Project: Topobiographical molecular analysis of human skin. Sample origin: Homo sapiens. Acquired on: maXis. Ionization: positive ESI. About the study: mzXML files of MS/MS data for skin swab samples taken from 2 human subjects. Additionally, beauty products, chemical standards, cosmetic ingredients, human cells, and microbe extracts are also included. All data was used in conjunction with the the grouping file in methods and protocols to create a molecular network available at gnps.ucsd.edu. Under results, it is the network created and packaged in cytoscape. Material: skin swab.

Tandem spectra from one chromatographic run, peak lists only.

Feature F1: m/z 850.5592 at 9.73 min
strong (>30%): 105.0339 177.0900 311.2938 377.1934
medium (5-30%): 123.0409 129.0534 183.1012 509.3059 577.3033 723.4291

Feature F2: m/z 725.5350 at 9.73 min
strong (>30%): 337.1026 722.3176 722.5499 723.0513 723.5537 725.5299
medium (5-30%): 117.0900 173.1529 721.3158 723.3248

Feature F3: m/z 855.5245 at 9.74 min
strong (>30%): 855.5192
medium (5-30%): 177.0916 311.2919 312.2938 345.1320 851.5723 853.5873
weak (<5%): 365.1393 377.1986 852.5779

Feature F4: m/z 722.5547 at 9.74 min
strong (>30%): 722.5494
medium (5-30%): 115.1094 117.0907 173.1519 175.1330 283.2626 337.1031 714.0346 719.6218 720.6327

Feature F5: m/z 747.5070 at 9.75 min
strong (>30%): 744.5374 745.5401 747.5001
medium (5-30%): 161.0954 205.0875 233.0790 251.0882 269.1015 309.2764 348.1385

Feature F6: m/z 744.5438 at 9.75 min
strong (>30%): 205.0844 251.0893 269.1007 381.2237 553.3716 742.5226 744.5384
medium (5-30%): 159.0819 187.0749 311.1090

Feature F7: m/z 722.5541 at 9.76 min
strong (>30%): 722.5502
medium (5-30%): 173.1510 283.2604 337.1031 714.0328 720.6263
weak (<5%): 116.1137 233.1715 714.5370 719.6105

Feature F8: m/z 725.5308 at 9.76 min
strong (>30%): 722.3228 722.5492 723.0536 723.5555 725.5327
medium (5-30%): 117.0889 173.1524 714.5332 721.3209 723.3255

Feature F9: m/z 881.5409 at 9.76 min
strong (>30%): 881.5428
medium (5-30%): 177.0903 337.3073 365.1407 545.2349
weak (<5%): 105.0323 111.0446 377.1932 878.5909 879.6610

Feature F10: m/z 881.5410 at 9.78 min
strong (>30%): 881.5392
medium (5-30%): 337.3111
weak (<5%): 105.0327 177.0899 178.0943 338.3119 378.2008 545.2410 877.5834 878.5804

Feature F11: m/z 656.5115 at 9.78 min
strong (>30%): 151.0753 179.0695 225.0748 467.3339 468.3385
medium (5-30%): 197.0800 207.0627 226.0792 337.2037 355.2110

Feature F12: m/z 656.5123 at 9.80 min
strong (>30%): 225.0753 467.3364
medium (5-30%): 151.0748 179.0686 197.0794 207.0656 226.0786 337.1991 355.2124 468.3392

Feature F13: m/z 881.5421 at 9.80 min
strong (>30%): 881.5382
medium (5-30%): 105.0322 123.9387 177.0861 178.0946 309.2641 365.1308 878.5942 878.6429 879.5729

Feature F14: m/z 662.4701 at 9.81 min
strong (>30%): 365.1325 662.4673
medium (5-30%): 151.0745 153.0535 225.0787 309.2797 362.9166 468.3516 525.4067 576.5036

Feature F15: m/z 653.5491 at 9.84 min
strong (>30%): 225.0748 243.0854 282.1304 337.1024 355.2101 467.3354
medium (5-30%): 161.0586 189.0508 207.0656 264.1237

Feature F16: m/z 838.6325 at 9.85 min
strong (>30%): 346.1642 347.1673 364.1727 838.6293
medium (5-30%): 231.1946 300.1606 318.1673 337.1056 782.5661 835.7162

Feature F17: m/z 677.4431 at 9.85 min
strong (>30%): 337.1034 365.1342
medium (5-30%): 338.1053 366.1388 677.4387
weak (<5%): 367.1355 675.4705 675.5073

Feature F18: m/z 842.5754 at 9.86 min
strong (>30%): 842.5728
medium (5-30%): 158.9632 226.9479 272.1641 346.1739 365.1351 831.1353 838.6353 839.6313 840.6593

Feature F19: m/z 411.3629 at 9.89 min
strong (>30%): 411.3598
medium (5-30%): 105.0280 111.0752 123.1079 163.1456 177.0904 178.0908 251.0441 273.0287 273.1656

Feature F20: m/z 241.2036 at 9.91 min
strong (>30%): 241.2025
medium (5-30%): 105.0341 123.1157 124.1202 140.1491 184.8854 198.9431 216.9551 229.0916 239.0342

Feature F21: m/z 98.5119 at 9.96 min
strong (>30%): 82.0881 90.0052 97.0113

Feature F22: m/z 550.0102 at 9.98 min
strong (>30%): 526.9906 538.4974
medium (5-30%): 115.9579 508.9718 525.9951 527.4958 527.9918 539.0004 539.5016 545.9584

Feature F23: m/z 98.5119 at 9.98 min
strong (>30%): 76.0727 90.0047

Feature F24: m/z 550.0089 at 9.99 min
strong (>30%): 115.9579 526.9908 538.4996 539.0033
medium (5-30%): 133.9690 337.1129 525.9936 527.4868 527.9954 539.4965

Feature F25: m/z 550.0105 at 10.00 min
strong (>30%): 526.9927 527.4901 538.4998
medium (5-30%): 115.9592 527.9929 528.3146 537.5016 539.0024 539.4984 540.0069
